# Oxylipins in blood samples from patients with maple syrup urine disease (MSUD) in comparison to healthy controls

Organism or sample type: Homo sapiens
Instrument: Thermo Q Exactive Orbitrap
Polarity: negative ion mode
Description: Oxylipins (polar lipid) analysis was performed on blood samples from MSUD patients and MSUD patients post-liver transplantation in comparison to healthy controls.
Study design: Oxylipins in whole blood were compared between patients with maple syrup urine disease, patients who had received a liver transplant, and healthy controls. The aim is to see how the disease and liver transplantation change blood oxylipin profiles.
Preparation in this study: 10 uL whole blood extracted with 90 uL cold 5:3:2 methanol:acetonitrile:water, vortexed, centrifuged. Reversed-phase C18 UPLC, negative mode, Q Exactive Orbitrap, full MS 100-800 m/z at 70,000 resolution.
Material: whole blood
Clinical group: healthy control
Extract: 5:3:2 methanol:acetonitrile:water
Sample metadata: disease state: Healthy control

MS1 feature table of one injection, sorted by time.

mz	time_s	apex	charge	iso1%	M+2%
549.320	330	7.7e4	-	-	-
469.390	330	7.5e4	-	-	-
180.972	330	6.5e4	-	-	-
383.175	330	6.0e4	-	-	-
475.343	330	4.6e4	-	-	-
299.223	330	1.9e5	1	23	-
634.373	330	1.5e5	1	38	-
660.314	330	7.3e4	-	-	-
529.424	330	5.6e4	-	-	-
367.198	330	5.3e4	-	-	-
291.233	330	5.1e4	-	-	-
539.424	330	4.8e4	-	-	-
624.316	330	3.0e5	1	29	-
692.451	330	3.0e5	1	33	-
578.347	330	2.6e5	1	34	-
753.378	330	1.7e5	1	38	-
750.437	330	1.4e5	1	41	-
405.301	330	1.3e5	1	25	-
483.369	330	1.2e5	-	-	-
507.369	330	8.2e4	-	-	-
694.430	330	7.6e4	1	35	-
652.348	330	4.6e4	-	-	-
529.375	330	4.3e4	-	-	-
616.285	331	1.3e5	-	-	-
358.242	331	7.7e4	-	-	-
578.284	331	7.3e4	-	-	-
538.269	331	6.9e4	-	-	-
708.410	331	6.1e4	-	-	-
756.516	331	4.9e4	-	-	-
407.317	331	1.2e5	1	26	-
457.318	331	7.9e4	1	34	-
580.235	331	6.9e4	1	38	-
599.321	332	3.3e5	1	34	-
395.247	332	1.6e5	1	21	-
385.333	332	1.2e5	1	30	-
395.317	332	1.1e5	1	27	-
439.379	332	6.4e4	-	-	-
295.228	332	5.2e4	-	-	-
713.353	332	1.1e5	1	41	-
610.337	332	8.1e4	-	-	-
666.363	333	3.1e5	1	34	-
513.416	333	4.9e4	-	-	-
375.276	333	4.4e4	-	-	-
412.286	334	2.3e5	1	31	-
489.278	334	8.9e4	1	35	-
439.273	334	8.8e4	1	21	-
393.241	334	6.0e4	-	-	-
638.368	334	5.2e4	-	-	-
483.299	334	4.3e4	-	-	-
348.998	334	4.3e4	-	-	-
368.263	334	4.2e4	-	-	-
506.325	334	3.7e5	1	26	-
767.393	334	6.5e4	1	45	-
259.243	334	5.5e4	-	-	-
607.475	334	2.3e5	1	41	-
349.239	334	1.9e5	1	22	-
629.455	334	1.3e5	1	51	-
439.208	334	1.1e5	1	26	-
492.378	334	8.2e4	-	-	-
681.297	334	7.1e4	-	-	-
339.210	334	6.7e4	-	-	-
433.190	334	6.2e4	-	-	-
387.194	334	6.0e4	-	-	-
195.810	334	5.9e4	-	-	-
361.193	334	5.1e4	-	-	-
604.362	334	4.8e4	-	-	-
635.508	334	4.6e4	1	57	-
399.327	335	1.8e5	1	32	-
559.398	335	1.7e5	1	38	-
497.385	335	8.2e4	1	37	-
491.375	335	2.3e5	-	-	-
582.378	335	9.5e4	1	27	-
479.338	335	8.8e4	-	-	-
781.409	335	6.8e4	-	-	-
608.321	336	4.7e5	1	31	-
682.394	336	3.8e5	1	33	-
640.347	336	3.6e5	1	34	-
546.281	336	3.1e5	1	29	-
708.446	336	1.8e5	1	35	-
589.447	336	1.4e5	1	37	-
648.352	336	1.3e5	1	38	-
668.378	336	1.2e5	1	35	-
606.378	336	9.4e4	1	46	-
626.331	336	9.4e4	1	28	-
561.415	336	7.8e4	-	-	-
650.404	336	7.5e4	1	39	-
395.258	336	7.4e4	-	-	-
644.318	336	6.7e4	1	29	-
620.357	336	5.8e4	-	-	-
384.258	336	4.2e4	-	-	-
680.378	336	1.5e5	1	31	-
463.343	336	4.8e5	1	31	-
747.530	337	3.1e5	1	41	10
563.335	337	2.5e5	1	31	-
437.267	337	1.4e5	-	-	-
401.290	337	5.5e4	-	-	-
152.995	337	5.1e4	-	-	-
180.855	337	4.4e4	-	-	-
636.352	337	2.2e5	1	30	-
182.861	337	9.2e4	-	-	-
538.315	337	5.5e4	-	-	-
552.367	337	3.5e5	1	27	-
433.332	337	2.9e5	-	-	-
136.890	337	2.3e5	-	-	-
581.456	337	2.3e5	1	50	-
180.859	337	2.2e5	-	-	-
178.858	337	1.4e5	-	-	-
177.859	337	1.3e5	-	-	-
515.374	337	1.2e5	1	45	-
176.858	337	1.1e5	-	-	-
414.301	337	1.1e5	-	-	-
650.332	337	8.6e4	-	-	-
179.859	337	8.1e4	-	-	-
118.898	337	7.8e4	-	-	-
197.807	337	7.0e4	-	-	-
363.195	337	6.6e4	-	-	-
182.856	337	6.4e4	-	-	-
786.602	337	5.7e4	-	-	-
715.368	337	5.6e4	-	-	-
375.221	337	5.5e4	-	-	-
415.208	337	5.2e4	-	-	-
132.899	337	4.7e4	-	-	-
135.893	338	8.9e4	-	-	-
451.114	338	8.0e4	-	-	-
674.367	338	7.2e4	-	-	-
788.545	338	6.2e4	1	53	-
456.114	338	6.0e4	-	-	-
609.490	338	5.7e4	-	-	-
459.115	338	4.6e4	-	-	-
379.158	338	1.9e5	-	-	-
457.113	338	1.4e5	-	-	-
280.220	338	1.4e5	-	-	-
411.148	338	1.2e5	1	28	-
611.509	338	1.0e5	1	43	-
454.114	338	1.0e5	-	-	-
455.112	338	9.1e4	-	-	-
315.211	338	8.3e4	-	-	-
211.850	338	4.7e4	-	-	-
697.357	338	3.6e5	1	40	9
678.363	338	1.9e5	1	47	-
200.858	338	1.2e5	-	-	-
383.316	338	9.0e4	-	-	-
662.368	338	8.6e4	-	-	-
108.995	338	7.9e4	-	-	-
437.290	338	7.5e4	-	-	-
757.414	338	7.4e4	-	-	-
150.888	338	6.4e4	-	-	-
206.850	338	6.4e4	-	-	-
209.849	338	6.2e4	-	-	-
786.492	338	5.7e4	-	-	-
415.305	338	5.7e4	-	-	-
796.515	338	5.0e4	-	-	-
214.851	338	4.8e4	-	-	-
485.348	338	4.8e4	-	-	-
174.860	339	1.2e5	-	-	-
212.849	339	9.9e4	-	-	-
379.268	339	7.8e4	-	-	-
210.848	339	5.7e4	-	-	-
367.264	339	5.4e4	-	-	-
327.254	339	4.6e4	-	-	-
664.347	339	4.6e5	1	33	-
694.394	339	2.7e5	1	41	-
509.385	339	2.4e5	1	31	-
285.244	339	2.2e5	-	-	-
565.447	339	1.9e5	-	-	-
471.348	339	1.8e5	1	35	-
788.617	339	1.6e5	1	49	-
562.351	339	1.5e5	1	22	-
550.315	339	1.4e5	-	-	-
409.332	339	1.3e5	1	25	-
566.451	339	1.1e5	-	-	-
434.336	339	1.1e5	-	-	-
745.503	339	9.9e4	1	54	-
620.393	339	9.5e4	1	42	-
792.519	339	8.8e4	1	44	65
494.361	339	7.7e4	1	39	-
666.398	339	7.4e4	-	-	-
544.354	339	7.4e4	-	-	-
780.519	339	6.5e4	1	27	94
208.848	339	6.3e4	-	-	-
771.519	339	5.6e4	-	-	-
173.045	339	5.4e4	-	-	-
495.406	339	5.2e4	-	-	-
353.306	339	5.2e4	-	-	-
786.529	339	4.8e4	-	-	-
634.336	339	4.8e4	-	-	-
344.979	339	4.7e4	-	-	-
784.477	339	4.6e4	-	-	-
767.507	339	4.5e4	-	-	-
609.473	339	4.2e4	-	-	-
582.378	340	2.4e5	1	36	-
459.348	340	1.9e5	1	36	-
349.260	340	1.8e5	1	21	-
513.416	340	1.7e5	1	30	-
710.426	340	1.2e5	-	-	-
499.364	340	5.7e4	1	32	-
299.259	340	2.9e5	1	16	-
580.398	340	1.5e5	1	30	-
386.274	341	9.5e4	-	-	-
451.343	341	2.6e5	1	29	-
439.343	341	1.6e5	-	-	-
439.379	341	8.3e4	1	29	-
356.263	342	1.2e5	1	22	-
634.409	342	7.7e4	1	43	-
541.374	342	5.6e4	-	-	-
490.331	342	8.7e4	1	30	-
409.311	342	7.5e4	1	31	-
511.400	343	1.3e5	1	31	-
466.332	343	1.3e5	1	27	-
393.301	343	7.9e4	1	21	-
375.275	343	6.8e4	-	-	-
341.306	343	6.7e4	1	25	-
511.364	343	5.1e4	1	32	-
413.291	343	7.3e4	1	32	-
390.269	343	5.7e4	1	24	-
369.337	343	5.1e4	-	-	-
493.390	343	4.2e5	1	33	-
664.384	343	2.0e5	1	34	7
365.237	343	1.2e5	1	19	-
766.504	343	8.3e4	-	-	-
479.374	343	7.3e4	1	30	-
692.378	343	5.2e4	1	36	-
341.270	343	5.0e4	1	27	-
569.479	343	4.3e4	1	35	-
519.406	344	4.6e5	1	35	-
423.348	344	2.5e5	1	29	-
567.463	344	2.4e5	1	40	-
435.348	344	2.0e5	1	31	-
571.437	344	1.1e5	1	36	-
489.359	344	1.0e5	1	34	-
563.432	344	9.1e4	1	33	-
523.438	344	6.5e4	1	31	-
397.332	344	5.6e4	1	25	-
772.515	344	4.5e4	1	38	-
449.364	344	4.2e5	1	31	5
545.421	344	1.6e5	1	38	-
411.348	344	1.5e5	1	27	-
313.239	344	9.0e4	1	21	-
139.039	344	4.4e4	-	-	-
499.380	345	1.0e5	1	36	-
473.364	345	3.8e5	1	32	-
596.394	345	1.1e5	1	30	-
299.259	346	3.8e5	1	20	-
301.238	346	1.8e5	1	16	-
678.399	346	1.2e5	1	39	9
323.220	346	6.2e4	-	-	-
355.158	346	5.7e4	1	17	-
511.473	346	2.0e5	1	34	-
537.489	347	2.5e5	1	37	8
327.254	347	3.5e5	1	23	-
425.364	347	3.5e5	1	32	5
613.523	347	5.8e4	1	45	25
437.267	348	6.3e4	1	24	-
437.364	348	5.1e4	1	32	-
521.422	348	1.7e5	1	37	-
473.348	348	9.6e4	1	36	-
461.364	348	8.1e4	1	33	-
547.437	348	6.4e4	1	41	-
513.416	348	4.7e4	1	31	-
307.264	348	4.1e5	1	23	3
495.406	348	2.3e5	1	37	5
501.395	348	2.1e5	1	36	-
297.243	348	5.2e4	-	-	-
409.369	348	4.2e4	1	33	-
475.380	349	1.3e5	1	37	-
515.410	349	9.1e4	1	33	-
451.380	349	8.8e4	1	30	-
397.369	349	8.5e4	1	21	-
463.380	349	5.5e4	1	31	-
575.468	350	4.2e5	1	38	-
269.249	350	3.0e5	1	16	-
564.344	350	2.2e5	1	35	7
503.411	350	1.6e5	1	34	-
577.484	350	1.5e5	1	43	-
549.453	350	1.4e5	1	34	-
295.264	350	1.2e5	1	21	-
579.500	350	1.1e5	1	39	-
577.375	350	7.6e4	1	33	-
477.395	350	7.5e4	1	36	-
551.469	350	4.8e4	1	31	-
527.411	350	4.3e4	1	38	-
529.426	351	1.2e5	1	37	-
397.332	351	5.7e4	1	27	-
555.442	351	2.0e5	1	43	-
691.504	351	9.4e4	1	41	9
411.385	351	7.8e4	1	28	-
359.296	351	4.5e4	1	25	-
591.390	352	1.3e5	1	37	9
717.519	352	1.2e5	1	46	-
605.406	352	5.1e4	1	43	-
561.380	352	4.5e4	1	35	-
391.307	353	3.9e5	1	25	4
309.280	353	3.1e5	1	21	2
567.536	353	1.2e5	1	42	12
329.270	353	6.1e4	1	23	-
531.443	353	5.8e4	1	35	-
745.551	354	2.3e5	1	45	-
409.311	354	1.7e5	1	32	5
719.535	354	1.4e5	1	43	11
774.530	354	5.3e4	1	38	-
559.474	354	1.6e5	1	42	-
762.508	355	6.9e4	1	43	-
738.509	357	5.1e4	1	36	-
764.524	357	4.4e4	1	51	-
747.567	357	5.0e4	1	48	14
748.529	358	6.3e4	1	45	-
722.514	358	4.8e4	1	46	19
365.343	359	5.8e4	1	26	-
766.540	359	4.6e4	1	40	13
716.524	360	5.9e4	1	46	13
742.540	360	4.3e4	1	40	-
750.545	360	1.3e5	1	45	17
367.358	362	7.6e4	1	31	4
381.374	363	8.5e4	1	28	3
395.390	364	5.1e4	1	32	5
116.927	369	5.3e4	-	-	-
115.919	370	8.0e4	-	-	-
116.927	371	5.6e4	-	-	-
707.503	373	4.7e4	1	46	-
719.466	373	9.0e4	1	45	-
721.482	374	1.5e5	1	43	-
695.466	374	3.7e5	1	47	-
697.482	375	2.5e5	1	43	-
723.498	377	1.6e5	1	45	13
673.482	378	3.9e5	1	40	11
699.498	378	2.1e5	1	45	-
116.927	379	5.7e4	-	-	-
782.498	380	9.4e4	1	45	-
784.514	380	9.0e4	1	49	-
760.514	384	5.2e4	1	43	12
786.530	385	3.0e5	1	49	-
116.927	388	6.3e4	-	-	-
788.545	390	4.0e5	1	48	12
116.927	390	7.2e4	-	-	-
127.050	391	4.3e4	-	-	-
116.927	397	7.4e4	-	-	-
116.927	400	7.7e4	-	-	-
116.927	402	8.4e4	-	-	-
127.050	405	4.7e4	-	-	-
116.927	412	1.0e5	-	-	-
116.927	415	9.1e4	-	-	-
127.050	416	4.5e4	-	-	-
